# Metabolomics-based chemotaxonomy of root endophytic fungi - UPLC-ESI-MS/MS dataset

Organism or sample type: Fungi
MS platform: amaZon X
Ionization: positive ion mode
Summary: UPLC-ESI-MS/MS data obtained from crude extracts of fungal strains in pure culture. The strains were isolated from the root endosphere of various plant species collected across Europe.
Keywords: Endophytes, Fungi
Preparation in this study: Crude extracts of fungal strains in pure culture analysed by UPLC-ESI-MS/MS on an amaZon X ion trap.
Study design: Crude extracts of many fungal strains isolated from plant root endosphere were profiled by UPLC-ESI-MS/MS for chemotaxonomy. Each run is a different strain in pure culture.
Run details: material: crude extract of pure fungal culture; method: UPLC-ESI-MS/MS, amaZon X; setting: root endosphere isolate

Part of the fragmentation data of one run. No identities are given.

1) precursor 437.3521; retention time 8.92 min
mz:303.1066 ab:1000, mz:391.2020 ab:543, mz:283.1017 ab:312, mz:419.2511 ab:241, mz:267.0857 ab:224, mz:417.1612 ab:191, mz:392.1952 ab:178, mz:304.0934 ab:177, mz:390.1043 ab:139, mz:407.1577 ab:132, mz:421.2304 ab:131, mz:375.1916 ab:103, mz:243.0461 ab:99, mz:199.0180 ab:91, mz:418.0531 ab:91, mz:284.1911 ab:88, mz:366.1318 ab:83, mz:393.2735 ab:82, mz:420.3541 ab:80, mz:303.8745 ab:79, mz:347.1564 ab:77, mz:223.0944 ab:76

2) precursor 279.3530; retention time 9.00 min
mz:261.1606 ab:1000, mz:259.1713 ab:871, mz:243.1808 ab:806, mz:249.1058 ab:483, mz:149.1229 ab:428, mz:167.1396 ab:368, mz:260.0825 ab:338, mz:121.0887 ab:334, mz:177.1294 ab:331, mz:235.1746 ab:324, mz:135.1338 ab:310, mz:147.0961 ab:287, mz:161.0932 ab:286, mz:207.1179 ab:278, mz:241.1957 ab:267, mz:181.1150 ab:257, mz:244.1933 ab:253, mz:262.0568 ab:240, mz:233.2429 ab:228, mz:221.1247 ab:217, mz:163.0551 ab:212, mz:195.1480 ab:212

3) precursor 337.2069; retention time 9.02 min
mz:249.1214 ab:1000, mz:317.2298 ab:578, mz:319.2113 ab:309, mz:318.2065 ab:239, mz:250.1008 ab:161, mz:291.1511 ab:149, mz:277.1849 ab:145, mz:293.2204 ab:102, mz:265.1408 ab:94, mz:279.1232 ab:94, mz:307.1584 ab:87, mz:237.1540 ab:84, mz:239.1765 ab:79, mz:263.0928 ab:74, mz:207.1035 ab:68, mz:241.1829 ab:68, mz:261.1080 ab:67, mz:251.0637 ab:62, mz:292.1090 ab:56, mz:275.0510 ab:56, mz:320.2585 ab:52, mz:211.1093 ab:50

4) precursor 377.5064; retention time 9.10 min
mz:359.1790 ab:1000, mz:331.1626 ab:973, mz:341.1777 ab:318, mz:360.1349 ab:305, mz:332.1497 ab:255, mz:317.1592 ab:247, mz:279.1614 ab:215, mz:319.0836 ab:137, mz:299.1453 ab:126, mz:313.1421 ab:121, mz:333.2713 ab:99, mz:263.1433 ab:88, mz:239.1162 ab:87, mz:301.1343 ab:66, mz:315.2197 ab:59, mz:241.1453 ab:57, mz:335.1729 ab:55, mz:259.1448 ab:52, mz:320.1625 ab:52, mz:342.1081 ab:50, mz:318.2906 ab:45, mz:289.1113 ab:42

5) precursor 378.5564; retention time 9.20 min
mz:361.1728 ab:1000, mz:293.1539 ab:310, mz:275.1079 ab:235, mz:333.2313 ab:189, mz:343.1872 ab:155, mz:362.1736 ab:150, mz:319.2036 ab:146, mz:305.1932 ab:93, mz:227.0941 ab:51, mz:201.1213 ab:50, mz:337.1795 ab:50, mz:351.2142 ab:49, mz:287.1464 ab:44, mz:257.1434 ab:41

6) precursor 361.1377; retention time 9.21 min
mz:275.0921 ab:1000, mz:343.1625 ab:389, mz:333.1864 ab:249, mz:276.0975 ab:199, mz:201.1072 ab:140, mz:239.1072 ab:113, mz:173.0688 ab:87, mz:344.1178 ab:73, mz:315.1513 ab:67, mz:247.1158 ab:65, mz:319.1163 ab:63, mz:301.1808 ab:55, mz:304.1613 ab:55, mz:344.2725 ab:55, mz:287.1036 ab:50, mz:317.1528 ab:45, mz:277.1205 ab:44, mz:253.0386 ab:41

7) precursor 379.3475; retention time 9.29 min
mz:361.1832 ab:1000, mz:293.1494 ab:354, mz:275.1271 ab:276, mz:333.2065 ab:193, mz:362.1906 ab:189, mz:343.1775 ab:177, mz:337.2355 ab:162, mz:319.1566 ab:138, mz:294.1199 ab:83, mz:305.1163 ab:83, mz:338.1630 ab:77, mz:334.2056 ab:69, mz:276.1476 ab:57, mz:359.1288 ab:49, mz:247.0943 ab:48, mz:287.1277 ab:45, mz:344.1877 ab:43, mz:239.1416 ab:43, mz:360.1693 ab:42, mz:336.2061 ab:40

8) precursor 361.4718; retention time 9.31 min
mz:275.0952 ab:1000, mz:343.1738 ab:336, mz:333.2310 ab:181, mz:276.1035 ab:170, mz:344.1701 ab:102, mz:201.0562 ab:98, mz:315.1922 ab:94, mz:319.1854 ab:91, mz:247.1067 ab:75, mz:305.1274 ab:59, mz:173.0984 ab:52, mz:239.1289 ab:51, mz:301.2045 ab:47, mz:241.0760 ab:44

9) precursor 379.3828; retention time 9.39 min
mz:361.1784 ab:1000, mz:293.1361 ab:319, mz:275.1317 ab:311, mz:362.1671 ab:237, mz:343.1688 ab:164, mz:333.2009 ab:161, mz:287.1936 ab:126, mz:305.1764 ab:96, mz:319.1851 ab:90, mz:294.1537 ab:87, mz:276.1631 ab:84, mz:337.1689 ab:73, mz:315.1608 ab:55, mz:265.1497 ab:53, mz:351.1617 ab:53, mz:257.1330 ab:47, mz:331.1700 ab:45, mz:334.1570 ab:41, mz:359.1966 ab:40

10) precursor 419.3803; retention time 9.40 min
mz:375.2121 ab:1000, mz:376.2231 ab:295, mz:268.0826 ab:211, mz:267.0962 ab:201, mz:184.0505 ab:123, mz:269.1172 ab:78, mz:377.2860 ab:51, mz:373.1975 ab:49, mz:197.0457 ab:45

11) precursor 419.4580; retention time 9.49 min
mz:268.0962 ab:1000, mz:269.1089 ab:830, mz:184.0785 ab:678, mz:267.0898 ab:524, mz:375.1807 ab:438, mz:197.0850 ab:188, mz:211.0252 ab:148, mz:185.0088 ab:93, mz:376.1707 ab:93, mz:270.1207 ab:72

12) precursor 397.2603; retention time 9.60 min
mz:379.2055 ab:1000, mz:333.1807 ab:781, mz:361.2052 ab:388, mz:334.1894 ab:340, mz:351.1937 ab:288, mz:380.1543 ab:251, mz:247.1582 ab:242, mz:245.1130 ab:207, mz:135.0793 ab:119, mz:293.1539 ab:101, mz:249.1100 ab:89, mz:362.2050 ab:87, mz:352.2343 ab:73, mz:335.1338 ab:72, mz:377.1813 ab:70, mz:248.0723 ab:68, mz:243.0694 ab:60, mz:378.3146 ab:58, mz:337.1237 ab:55, mz:350.1653 ab:47, mz:201.0517 ab:45, mz:267.1316 ab:44

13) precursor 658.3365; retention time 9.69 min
mz:414.1236 ab:1000, mz:379.2338 ab:702, mz:640.2507 ab:453, mz:638.2381 ab:329, mz:415.1067 ab:299, mz:600.2328 ab:284, mz:361.1756 ab:277, mz:641.3179 ab:260, mz:377.1515 ab:211, mz:275.1547 ab:191, mz:380.2107 ab:185, mz:639.2462 ab:168, mz:601.2480 ab:162, mz:622.2122 ab:136, mz:359.1548 ab:131, mz:315.1595 ab:124, mz:351.2581 ab:114, mz:331.1414 ab:113, mz:317.2012 ab:110, mz:245.1425 ab:107, mz:264.0715 ab:96, mz:263.1513 ab:93

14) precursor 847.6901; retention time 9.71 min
mz:449.1812 ab:1000, mz:659.2728 ab:975, mz:451.1466 ab:948, mz:827.3846 ab:837, mz:407.1206 ab:599, mz:714.3235 ab:597, mz:452.1252 ab:581, mz:829.4840 ab:513, mz:828.4701 ab:509, mz:406.1262 ab:499, mz:419.1999 ab:485, mz:658.2662 ab:465, mz:450.1553 ab:442, mz:417.1608 ab:389, mz:813.4058 ab:276, mz:301.0500 ab:266, mz:435.1802 ab:250, mz:408.1357 ab:200, mz:405.1846 ab:192, mz:418.1936 ab:190, mz:389.1292 ab:190, mz:455.1077 ab:188

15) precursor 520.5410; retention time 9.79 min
mz:184.0400 ab:1000, mz:502.3067 ab:778, mz:503.2708 ab:175

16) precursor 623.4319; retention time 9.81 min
mz:423.1852 ab:1000, mz:551.1706 ab:886, mz:569.1995 ab:810, mz:369.1129 ab:565, mz:477.2295 ab:552, mz:495.2129 ab:540, mz:552.1530 ab:285, mz:424.1868 ab:205, mz:441.1933 ab:194, mz:570.2012 ab:176, mz:496.1741 ab:151, mz:478.2199 ab:114, mz:351.0487 ab:113, mz:604.2242 ab:95, mz:553.1987 ab:77, mz:405.1677 ab:66, mz:370.1980 ab:62, mz:295.1785 ab:58, mz:442.1147 ab:55, mz:603.1464 ab:48, mz:507.2571 ab:47

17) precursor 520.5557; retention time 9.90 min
mz:502.3173 ab:1000, mz:184.0243 ab:420, mz:503.3116 ab:291, mz:504.2554 ab:57

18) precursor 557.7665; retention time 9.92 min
mz:539.3632 ab:1000, mz:521.3871 ab:786, mz:540.4620 ab:391, mz:503.4201 ab:315, mz:522.1932 ab:309, mz:357.1933 ab:289, mz:387.3237 ab:272, mz:197.0900 ab:270, mz:269.2145 ab:258, mz:410.3656 ab:255, mz:241.1130 ab:241, mz:473.1925 ab:239, mz:429.3847 ab:233, mz:341.0434 ab:231, mz:401.2094 ab:228, mz:235.1357 ab:217, mz:360.1845 ab:216, mz:540.2046 ab:214, mz:331.0917 ab:213, mz:391.3734 ab:203, mz:416.2550 ab:200, mz:487.3656 ab:186

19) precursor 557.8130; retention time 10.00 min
mz:279.1840 ab:1000, mz:539.4084 ab:681, mz:521.3656 ab:510, mz:538.2484 ab:354, mz:403.3346 ab:323, mz:540.3392 ab:302, mz:522.4290 ab:234, mz:243.1529 ab:207, mz:261.2477 ab:186, mz:541.3210 ab:172, mz:546.6398 ab:150, mz:404.3498 ab:137, mz:219.2247 ab:127, mz:443.3938 ab:115, mz:409.3108 ab:114, mz:527.2482 ab:103, mz:359.2977 ab:97, mz:265.2087 ab:96, mz:381.1180 ab:95, mz:275.1282 ab:94, mz:441.1617 ab:93, mz:277.2233 ab:93

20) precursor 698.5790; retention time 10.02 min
mz:650.2484 ab:1000, mz:402.2087 ab:987, mz:403.2015 ab:501, mz:651.2953 ab:462, mz:419.1607 ab:397, mz:680.2397 ab:374, mz:648.2200 ab:270, mz:404.1363 ab:245, mz:400.2299 ab:190, mz:649.2487 ab:187, mz:401.1375 ab:180, mz:681.1521 ab:157, mz:269.1446 ab:156, mz:589.2027 ab:154, mz:606.2299 ab:151, mz:267.1317 ab:140, mz:417.1774 ab:139, mz:452.1036 ab:135, mz:297.0531 ab:124, mz:590.2274 ab:116, mz:679.2474 ab:113, mz:268.1242 ab:112

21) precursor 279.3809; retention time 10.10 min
mz:243.1773 ab:1000, mz:261.1942 ab:848, mz:149.1100 ab:230, mz:135.1198 ab:213, mz:167.1067 ab:204, mz:219.1318 ab:173, mz:209.1521 ab:148, mz:195.1169 ab:136, mz:244.1477 ab:125, mz:173.1203 ab:125, mz:177.1365 ab:121, mz:131.0906 ab:120, mz:137.0997 ab:120, mz:181.0832 ab:115, mz:147.1189 ab:109, mz:159.0800 ab:107, mz:165.1140 ab:106, mz:163.1073 ab:96, mz:123.1031 ab:95, mz:262.1500 ab:93, mz:153.0822 ab:92, mz:179.1039 ab:90

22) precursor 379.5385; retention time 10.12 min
mz:361.2221 ab:1000, mz:293.1428 ab:369, mz:275.1298 ab:267, mz:362.1966 ab:249, mz:343.1684 ab:141, mz:333.1665 ab:126, mz:319.1647 ab:100, mz:294.1995 ab:77, mz:276.1160 ab:75, mz:287.1479 ab:65, mz:334.1867 ab:58, mz:305.0984 ab:54, mz:239.1492 ab:52, mz:337.1641 ab:49, mz:247.1502 ab:43

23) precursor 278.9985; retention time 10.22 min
mz:259.1670 ab:1000, mz:243.1723 ab:947, mz:261.1791 ab:802, mz:241.1468 ab:794, mz:149.0909 ab:608, mz:135.0951 ab:520, mz:163.1487 ab:453, mz:161.0507 ab:450, mz:221.1485 ab:424, mz:231.1745 ab:424, mz:147.1190 ab:401, mz:175.0858 ab:387, mz:181.1023 ab:380, mz:107.1402 ab:344, mz:217.1729 ab:329, mz:199.1073 ab:312, mz:109.1255 ab:305, mz:119.1527 ab:283, mz:121.0892 ab:279, mz:173.1186 ab:277, mz:167.0751 ab:257, mz:195.0794 ab:254

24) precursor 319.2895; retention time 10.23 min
mz:299.1763 ab:1000, mz:302.1566 ab:819, mz:301.1190 ab:759, mz:300.1492 ab:632, mz:258.1594 ab:295, mz:261.1063 ab:285, mz:273.0931 ab:262, mz:178.1340 ab:217, mz:275.1345 ab:208, mz:292.0529 ab:206, mz:290.0034 ab:206, mz:281.3015 ab:203, mz:205.1728 ab:188, mz:247.0648 ab:186, mz:221.2353 ab:183, mz:289.0513 ab:171, mz:263.0826 ab:168, mz:259.1313 ab:164, mz:273.2856 ab:159, mz:243.1827 ab:155, mz:219.1166 ab:143, mz:249.0661 ab:141

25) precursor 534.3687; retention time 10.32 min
mz:516.2848 ab:1000, mz:515.2994 ab:464, mz:517.3171 ab:259, mz:198.0519 ab:183, mz:403.2889 ab:49, mz:515.8599 ab:40

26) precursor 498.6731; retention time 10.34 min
mz:480.3555 ab:1000, mz:481.3351 ab:308, mz:479.3532 ab:144, mz:236.1016 ab:68, mz:482.2786 ab:58

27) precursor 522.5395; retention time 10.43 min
mz:184.0362 ab:1000, mz:504.3361 ab:879, mz:505.3214 ab:234, mz:185.0428 ab:81

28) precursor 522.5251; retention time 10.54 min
mz:184.0469 ab:1000, mz:504.3337 ab:985, mz:505.2714 ab:321, mz:503.1878 ab:90, mz:315.1462 ab:73, mz:185.0490 ab:58, mz:242.0974 ab:50, mz:395.1859 ab:41

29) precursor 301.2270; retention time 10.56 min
mz:245.0371 ab:1000, mz:170.9449 ab:178, mz:281.0162 ab:173, mz:284.0790 ab:67, mz:245.9470 ab:51, mz:283.1812 ab:50, mz:282.1988 ab:45

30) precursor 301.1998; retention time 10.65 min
mz:282.1935 ab:1000, mz:244.9975 ab:765, mz:281.1176 ab:524, mz:270.1507 ab:404, mz:241.0844 ab:262, mz:271.3005 ab:224, mz:282.9665 ab:206, mz:264.1530 ab:188, mz:193.1469 ab:182, mz:270.2974 ab:182, mz:170.8862 ab:177, mz:201.1781 ab:172, mz:209.0533 ab:161, mz:283.2210 ab:147, mz:256.1527 ab:139, mz:227.0223 ab:135, mz:298.3654 ab:124, mz:180.8971 ab:95, mz:185.1552 ab:94, mz:207.0843 ab:93, mz:289.0844 ab:91, mz:236.9594 ab:70

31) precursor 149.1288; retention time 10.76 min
mz:119.1152 ab:1000

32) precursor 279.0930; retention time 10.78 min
mz:149.0205 ab:1000, mz:204.9444 ab:730, mz:259.1434 ab:223, mz:180.0488 ab:140, mz:150.0591 ab:128, mz:241.2020 ab:122, mz:204.2504 ab:101, mz:207.1299 ab:96, mz:261.2460 ab:92, mz:145.1318 ab:57, mz:175.1483 ab:53, mz:231.0896 ab:52, mz:135.1065 ab:48, mz:223.0827 ab:43, mz:242.0994 ab:41

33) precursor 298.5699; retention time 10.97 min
mz:279.2271 ab:1000, mz:280.1128 ab:536, mz:282.1785 ab:292, mz:183.1172 ab:271, mz:141.1160 ab:230, mz:179.9636 ab:202, mz:265.0842 ab:171, mz:196.9903 ab:127, mz:233.1778 ab:104, mz:154.1465 ab:92, mz:165.1145 ab:91, mz:113.0529 ab:84, mz:235.0524 ab:83, mz:261.0218 ab:80, mz:270.0530 ab:79, mz:211.1466 ab:72, mz:188.1154 ab:70, mz:219.2074 ab:69, mz:223.1157 ab:66, mz:152.9732 ab:65, mz:262.9594 ab:64, mz:149.0218 ab:63

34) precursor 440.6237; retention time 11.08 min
mz:340.3231 ab:1000, mz:283.2805 ab:278, mz:341.3222 ab:271, mz:300.2786 ab:94, mz:284.2450 ab:61

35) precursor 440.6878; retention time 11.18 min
mz:340.3203 ab:1000, mz:283.2411 ab:292, mz:341.3273 ab:224, mz:300.2468 ab:94, mz:424.3397 ab:48, mz:422.2767 ab:43, mz:421.0810 ab:41

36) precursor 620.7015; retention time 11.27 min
mz:499.3464 ab:1000, mz:500.3238 ab:311, mz:539.3082 ab:71

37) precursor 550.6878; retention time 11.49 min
mz:236.0331 ab:1000, mz:294.0765 ab:252, mz:237.0299 ab:168, mz:238.0230 ab:158, mz:532.3123 ab:134, mz:184.0704 ab:118, mz:531.2186 ab:117, mz:533.3445 ab:101, mz:295.1115 ab:92, mz:425.2461 ab:80, mz:253.1317 ab:79, mz:293.0812 ab:76, mz:448.3427 ab:74, mz:393.1273 ab:64, mz:491.1438 ab:62, mz:503.1884 ab:61, mz:355.0876 ab:61, mz:477.1904 ab:56, mz:298.2070 ab:53, mz:544.8656 ab:53, mz:492.2790 ab:52, mz:386.1856 ab:51

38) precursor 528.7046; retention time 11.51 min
mz:510.3658 ab:1000, mz:511.3470 ab:569, mz:512.3497 ab:179, mz:273.1294 ab:167, mz:255.0932 ab:93, mz:509.2236 ab:80, mz:513.2988 ab:62, mz:272.1040 ab:46

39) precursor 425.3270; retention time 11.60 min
mz:365.1622 ab:1000, mz:407.2147 ab:498, mz:408.2049 ab:385, mz:366.1491 ab:193, mz:406.2050 ab:133, mz:405.3062 ab:132, mz:283.1189 ab:106, mz:336.3062 ab:104, mz:389.1951 ab:93, mz:173.0515 ab:83, mz:354.3526 ab:81, mz:281.0739 ab:76, mz:171.1154 ab:67, mz:367.2019 ab:64, mz:379.2561 ab:59, mz:265.1624 ab:54, mz:207.0156 ab:54, mz:409.2384 ab:52, mz:396.3339 ab:49, mz:241.0530 ab:48, mz:369.1499 ab:46, mz:298.0866 ab:46

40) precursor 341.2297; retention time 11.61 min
mz:321.2420 ab:1000, mz:322.2977 ab:886, mz:298.2436 ab:781, mz:323.2328 ab:613, mz:280.2083 ab:531, mz:299.3235 ab:479, mz:121.0996 ab:422, mz:295.1335 ab:345, mz:281.1610 ab:320, mz:279.0434 ab:305, mz:217.1304 ab:281, mz:253.0451 ab:280, mz:231.1647 ab:277, mz:239.0659 ab:268, mz:186.2362 ab:266, mz:283.0991 ab:263, mz:297.1838 ab:254, mz:187.0546 ab:253, mz:259.1258 ab:249, mz:263.1619 ab:244, mz:339.1991 ab:217, mz:159.0931 ab:216

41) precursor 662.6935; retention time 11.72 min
mz:549.2548 ab:1000, mz:336.1378 ab:977, mz:449.2034 ab:307, mz:550.2462 ab:266, mz:337.1889 ab:228, mz:218.0334 ab:147, mz:450.2472 ab:105, mz:354.1049 ab:80, mz:236.0742 ab:48, mz:551.2584 ab:42

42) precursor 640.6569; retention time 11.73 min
mz:196.0760 ab:1000, mz:214.0829 ab:622, mz:527.2413 ab:465, mz:427.2545 ab:316, mz:612.3724 ab:218, mz:528.2928 ab:205, mz:215.1329 ab:134, mz:186.0526 ab:127, mz:428.2378 ab:100, mz:314.1854 ab:79, mz:197.1657 ab:77, mz:445.2003 ab:71, mz:459.2066 ab:69, mz:621.1265 ab:67, mz:453.2812 ab:60, mz:185.8392 ab:56, mz:435.1530 ab:52, mz:622.3207 ab:51, mz:624.3944 ab:50, mz:232.1781 ab:48, mz:583.3043 ab:47, mz:482.9923 ab:44

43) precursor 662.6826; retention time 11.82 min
mz:549.2781 ab:1000, mz:336.1554 ab:797, mz:550.2823 ab:271, mz:449.2347 ab:244, mz:337.1377 ab:107, mz:354.1755 ab:98, mz:450.2557 ab:93, mz:218.0778 ab:84, mz:551.3148 ab:82, mz:589.3688 ab:65, mz:643.1304 ab:56

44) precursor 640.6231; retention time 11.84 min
mz:196.1057 ab:1000, mz:427.2769 ab:345, mz:214.1004 ab:340, mz:623.2834 ab:313, mz:621.2128 ab:308, mz:435.1561 ab:258, mz:624.2610 ab:185, mz:612.2968 ab:158, mz:528.1798 ab:155, mz:477.2278 ab:143, mz:527.2693 ab:141, mz:377.1133 ab:126, mz:505.2068 ab:123, mz:622.1499 ab:122, mz:622.4615 ab:119, mz:186.1145 ab:107, mz:607.2731 ab:102, mz:445.1209 ab:101, mz:629.7923 ab:100, mz:529.1018 ab:98, mz:392.1100 ab:97, mz:461.6912 ab:96

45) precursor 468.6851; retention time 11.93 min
mz:368.3864 ab:1000, mz:311.3210 ab:304, mz:369.3712 ab:290, mz:328.3272 ab:96, mz:312.3349 ab:74

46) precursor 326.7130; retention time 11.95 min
mz:186.2043 ab:1000, mz:187.1616 ab:147, mz:237.9910 ab:79, mz:308.3224 ab:71, mz:257.0531 ab:52, mz:255.0596 ab:44, mz:285.1158 ab:44

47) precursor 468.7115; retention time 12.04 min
mz:368.3499 ab:1000, mz:369.3761 ab:269, mz:311.3035 ab:262, mz:328.2772 ab:94, mz:312.2609 ab:68

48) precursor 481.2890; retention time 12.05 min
mz:355.1968 ab:1000, mz:465.3173 ab:400, mz:356.2527 ab:184, mz:463.2418 ab:153, mz:283.1754 ab:141, mz:461.2685 ab:102, mz:371.1613 ab:57, mz:417.2911 ab:55, mz:337.1788 ab:46, mz:435.3182 ab:43, mz:436.1676 ab:42, mz:424.3355 ab:41, mz:353.2948 ab:40, mz:359.2571 ab:40

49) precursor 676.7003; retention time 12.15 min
mz:563.2642 ab:1000, mz:336.1353 ab:778, mz:350.1597 ab:455, mz:549.3040 ab:453, mz:463.2128 ab:270, mz:337.1322 ab:209, mz:449.2410 ab:198, mz:564.2684 ab:182, mz:550.3144 ab:133, mz:354.1621 ab:102, mz:351.1748 ab:96, mz:218.0889 ab:77, mz:232.1244 ab:70, mz:368.2076 ab:58, mz:464.2469 ab:45, mz:565.2894 ab:43

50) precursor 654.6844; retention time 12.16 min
mz:210.1202 ab:1000, mz:196.1286 ab:805, mz:214.1051 ab:549, mz:541.2859 ab:280, mz:441.2211 ab:268, mz:527.2129 ab:234, mz:228.0919 ab:179, mz:626.3281 ab:166, mz:427.2183 ab:149, mz:211.1606 ab:135, mz:542.2231 ab:109, mz:197.0828 ab:92, mz:200.1570 ab:89, mz:314.1066 ab:71, mz:442.2463 ab:70, mz:627.4057 ab:68, mz:635.3198 ab:64, mz:528.2681 ab:61, mz:229.1218 ab:54, mz:636.2436 ab:52, mz:414.2724 ab:47

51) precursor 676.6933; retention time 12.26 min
mz:563.2496 ab:1000, mz:336.1567 ab:877, mz:350.1669 ab:455, mz:549.2649 ab:446, mz:564.3063 ab:244, mz:463.2485 ab:238, mz:337.1559 ab:152, mz:449.2317 ab:134, mz:550.1974 ab:117, mz:351.1561 ab:111, mz:232.1005 ab:103, mz:354.2436 ab:78, mz:218.0763 ab:72, mz:464.2927 ab:68, mz:450.3113 ab:66

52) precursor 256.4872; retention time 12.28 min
mz:102.1070 ab:1000, mz:237.2491 ab:339, mz:116.1536 ab:311, mz:200.1844 ab:255, mz:130.1156 ab:208, mz:153.1707 ab:202, mz:220.2258 ab:186, mz:219.0284 ab:145, mz:139.0531 ab:141, mz:135.0430 ab:139, mz:172.1086 ab:135, mz:149.0894 ab:117, mz:228.2406 ab:101, mz:145.1064 ab:98, mz:185.0593 ab:73, mz:158.1202 ab:69, mz:143.1022 ab:69, mz:103.0762 ab:68, mz:159.0221 ab:67, mz:164.0847 ab:58, mz:186.1306 ab:53, mz:125.1152 ab:51

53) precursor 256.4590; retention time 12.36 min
mz:237.1755 ab:1000, mz:219.1932 ab:638, mz:102.1134 ab:328, mz:116.1465 ab:225, mz:167.0934 ab:195, mz:185.1349 ab:188, mz:135.1188 ab:175, mz:199.1642 ab:125, mz:213.0648 ab:108, mz:130.1536 ab:105, mz:238.1950 ab:100, mz:125.0836 ab:95, mz:123.1194 ab:90, mz:149.0479 ab:89, mz:186.0566 ab:81, mz:170.9774 ab:78, mz:163.0968 ab:78, mz:144.0775 ab:71, mz:172.1082 ab:70, mz:127.0050 ab:69, mz:200.9404 ab:66, mz:109.0249 ab:62

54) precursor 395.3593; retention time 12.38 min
mz:377.2594 ab:1000, mz:311.1561 ab:637, mz:293.1703 ab:274, mz:251.1264 ab:235, mz:269.1741 ab:208, mz:243.1250 ab:190, mz:378.2880 ab:162, mz:307.1880 ab:156, mz:375.2687 ab:134, mz:325.2284 ab:125, mz:252.1060 ab:119, mz:312.2259 ab:117, mz:283.2194 ab:111, mz:267.1620 ab:102, mz:241.1897 ab:100, mz:185.0990 ab:92, mz:227.1417 ab:89, mz:349.2198 ab:82, mz:309.1224 ab:80, mz:215.1358 ab:80, mz:253.1682 ab:78, mz:337.2789 ab:77

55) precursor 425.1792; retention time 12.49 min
mz:405.2567 ab:1000, mz:407.2774 ab:744, mz:406.2206 ab:346, mz:231.0859 ab:226, mz:229.1029 ab:212, mz:389.2559 ab:150, mz:408.3242 ab:121, mz:301.0930 ab:101, mz:189.0811 ab:100, mz:337.1628 ab:89, mz:207.0990 ab:78, mz:283.1762 ab:68, mz:213.0798 ab:66, mz:309.1781 ab:60, mz:269.1824 ab:58, mz:379.2603 ab:54, mz:265.1252 ab:53, mz:163.1638 ab:48, mz:323.1776 ab:48, mz:281.1453 ab:48, mz:173.0570 ab:45, mz:349.1940 ab:45

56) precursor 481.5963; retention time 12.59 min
mz:355.1855 ab:1000, mz:453.3470 ab:231, mz:356.1625 ab:229

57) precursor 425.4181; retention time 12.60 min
mz:407.2649 ab:1000, mz:408.2821 ab:229, mz:406.2749 ab:133, mz:310.0934 ab:119, mz:231.0516 ab:108, mz:301.1618 ab:105, mz:397.3058 ab:97, mz:189.0179 ab:90, mz:323.1613 ab:88, mz:389.1928 ab:84, mz:337.2365 ab:82, mz:213.1377 ab:67, mz:379.2291 ab:65, mz:327.1783 ab:60, mz:361.2744 ab:59, mz:313.1908 ab:58, mz:382.3030 ab:45, mz:241.0282 ab:44, mz:186.9099 ab:44, mz:366.2072 ab:41, mz:283.0549 ab:41

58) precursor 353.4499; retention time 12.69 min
mz:265.1644 ab:1000, mz:158.1780 ab:717, mz:242.1124 ab:529, mz:252.9598 ab:515, mz:334.3086 ab:482, mz:237.1788 ab:479, mz:336.2470 ab:450, mz:334.0434 ab:431, mz:311.2092 ab:422, mz:335.2509 ab:415, mz:153.1154 ab:387, mz:299.3033 ab:366, mz:247.1228 ab:353, mz:333.1503 ab:292, mz:233.1778 ab:284, mz:281.0839 ab:274, mz:307.1238 ab:252, mz:206.9907 ab:234, mz:318.1782 ab:232, mz:123.1469 ab:228, mz:301.2094 ab:192, mz:209.2408 ab:191

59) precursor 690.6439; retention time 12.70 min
mz:563.2557 ab:1000, mz:350.1432 ab:960, mz:336.1353 ab:392, mz:577.2662 ab:382, mz:463.2641 ab:256, mz:564.2866 ab:249, mz:232.0990 ab:162, mz:524.2768 ab:157, mz:477.2984 ab:153, mz:351.1565 ab:146, mz:578.2626 ab:125, mz:368.2147 ab:85, mz:673.3760 ab:67, mz:337.1068 ab:58, mz:672.2764 ab:45, mz:354.1685 ab:45, mz:233.0853 ab:43

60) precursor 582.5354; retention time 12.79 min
mz:302.0435 ab:1000, mz:303.0498 ab:524, mz:242.0226 ab:381, mz:566.4672 ab:373, mz:271.0989 ab:351, mz:228.0068 ab:314, mz:255.0252 ab:212, mz:564.4576 ab:207, mz:460.2193 ab:197, mz:213.9008 ab:190, mz:253.1119 ab:190, mz:225.9049 ab:186, mz:253.9829 ab:174, mz:269.9534 ab:163, mz:521.9916 ab:160, mz:550.1962 ab:159, mz:538.1093 ab:152, mz:272.9960 ab:151, mz:534.2928 ab:145, mz:394.3343 ab:144, mz:255.9405 ab:141, mz:198.9975 ab:129

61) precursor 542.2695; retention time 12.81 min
mz:263.1907 ab:1000, mz:248.0089 ab:958, mz:161.0714 ab:632, mz:245.2489 ab:430, mz:208.0725 ab:391, mz:178.0625 ab:376, mz:264.1686 ab:314, mz:524.2648 ab:310, mz:525.3859 ab:224, mz:249.0186 ab:217, mz:511.2751 ab:211, mz:231.0860 ab:206, mz:179.0588 ab:183, mz:510.2985 ab:146, mz:246.1472 ab:144, mz:175.1610 ab:138, mz:261.1442 ab:123, mz:250.0760 ab:123, mz:493.3350 ab:121, mz:189.0468 ab:119, mz:229.9787 ab:112, mz:466.2812 ab:110

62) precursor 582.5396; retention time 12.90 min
mz:566.5363 ab:1000, mz:563.2855 ab:351, mz:302.0435 ab:348, mz:564.4559 ab:324, mz:489.2699 ab:312, mz:565.1804 ab:301, mz:482.4230 ab:283, mz:488.2748 ab:212, mz:562.3531 ab:193, mz:534.2047 ab:186, mz:547.3065 ab:157, mz:228.0647 ab:148, mz:270.9984 ab:147, mz:546.3564 ab:145, mz:565.3510 ab:134, mz:451.2834 ab:129, mz:545.3655 ab:129, mz:532.1290 ab:121, mz:538.1379 ab:120, mz:483.3874 ab:120, mz:434.3462 ab:117, mz:270.0529 ab:115

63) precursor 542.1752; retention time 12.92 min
mz:261.1643 ab:1000, mz:248.0739 ab:913, mz:522.2576 ab:631, mz:523.2622 ab:504, mz:524.3654 ab:482, mz:263.1360 ab:356, mz:410.2953 ab:356, mz:161.0845 ab:347, mz:264.0540 ab:314, mz:243.1784 ab:308, mz:245.1625 ab:276, mz:178.0743 ab:273, mz:208.0710 ab:255, mz:179.1272 ab:246, mz:246.0977 ab:245, mz:230.0666 ab:225, mz:220.0663 ab:224, mz:466.2816 ab:220, mz:262.0622 ab:214, mz:522.4139 ab:203, mz:510.2511 ab:197, mz:525.1875 ab:185
